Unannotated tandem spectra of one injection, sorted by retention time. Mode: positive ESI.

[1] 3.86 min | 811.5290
70.0617 <40>
213.1586 <45>
248.0898 <100>
262.1072 <42>
335.1380 <41>
342.2367 <57>
425.0722 <44>
497.1044 <44>
499.1150 <41>
521.1355 <70>
527.1748 <45>
780.2590 <49>
781.3541 <43>
811.5389 <41>

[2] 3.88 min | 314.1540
152.0716 <6>
196.0942 <12>
208.1708 <15>
226.1425 <18>
235.0049 <27>
274.0602 <7>
276.0344 <23>
278.1757 <12>
286.1082 <6>
290.0670 <9>
296.1855 <100>
297.0696 <6>
297.1585 <7>
297.1844 <10>

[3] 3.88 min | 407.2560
111.0562 <100>
250.1087 <51>
251.0824 <31>
290.1411 <32>
296.1143 <44>
330.0561 <28>
349.1503 <28>
365.1895 <44>
367.1579 <85>
369.1988 <87>
389.2491 <75>
390.2491 <37>
391.2755 <63>
393.1811 <73>

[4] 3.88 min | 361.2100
161.1034 <14>
230.1769 <72>
231.1854 <24>
232.1338 <26>
232.1879 <25>
244.1938 <19>
272.1519 <100>
286.1748 <16>
317.2214 <17>
318.0589 <23>
342.2611 <21>
343.2379 <68>
344.1139 <31>
361.2048 <24>

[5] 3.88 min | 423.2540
345.0619 <7>
351.0821 <8>
364.0869 <11>
378.0962 <12>
381.1002 <9>
381.1521 <8>
383.1479 <9>
385.1626 <8>
389.2740 <7>
404.2585 <9>
405.2494 <9>
405.2806 <18>
407.2920 <100>
408.2900 <28>

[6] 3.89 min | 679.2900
70.0669 <18>
86.0984 <12>
120.0814 <17>
169.1314 <20>
183.1511 <21>
197.1310 <27>
211.1503 <15>
233.1317 <16>
257.1845 <41>
291.1722 <12>
354.1451 <13>
356.2515 <32>
408.0852 <13>
679.2908 <100>

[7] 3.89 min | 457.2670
120.0812 <18>
272.1734 <16>
286.1059 <100>
287.1061 <20>
301.1839 <14>
343.1609 <42>
368.1076 <23>
396.1081 <14>
397.1137 <12>
417.1606 <15>
439.2829 <27>
441.3049 <16>
442.1516 <17>
442.3122 <27>

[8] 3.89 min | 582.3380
86.0966 <6>
152.0570 <25>
213.1592 <6>
227.1736 <10>
367.0786 <10>
395.0777 <6>
450.3071 <100>
451.3085 <34>
452.3103 <7>
464.1312 <48>
465.1363 <20>
481.1577 <59>
482.1605 <23>
483.1663 <6>

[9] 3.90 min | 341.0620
257.0816 <7>
269.0811 <17>
271.0922 <5>
297.0753 <100>
298.0817 <97>
299.0883 <32>
300.0876 <6>
301.0708 <8>
302.0993 <98>
303.1057 <17>
313.1072 <5>
323.0911 <13>
325.0690 <18>
326.0757 <7>

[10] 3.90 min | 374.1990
140.0704 <29>
177.1276 <42>
196.0967 <61>
208.0978 <35>
258.1497 <25>
315.2032 <20>
318.2025 <18>
328.2269 <32>
333.1667 <40>
343.2356 <54>
346.1280 <25>
346.2378 <19>
356.2216 <100>
357.2222 <31>

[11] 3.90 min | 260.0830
93.0679 <23>
121.0645 <27>
135.0424 <34>
137.0220 <40>
140.0704 <100>
179.9520 <31>
180.9559 <19>
192.0663 <20>
219.0537 <22>
219.1279 <18>
220.2084 <23>
220.9738 <19>
232.1370 <22>
242.0790 <18>

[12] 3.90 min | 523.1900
250.1076 <30>
274.1048 <25>
358.1604 <21>
367.1187 <18>
384.1434 <100>
463.1014 <20>
481.3163 <27>
483.1640 <22>
494.1878 <21>
505.1836 <22>
505.2382 <28>
506.2096 <33>
506.2437 <18>
507.2261 <20>

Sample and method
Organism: Lecanicillium psalliotae
Acquired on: Xevo TQ MS
Medium: oats
Strain: H35
Data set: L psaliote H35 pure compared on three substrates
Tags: Hyperparasite fungi
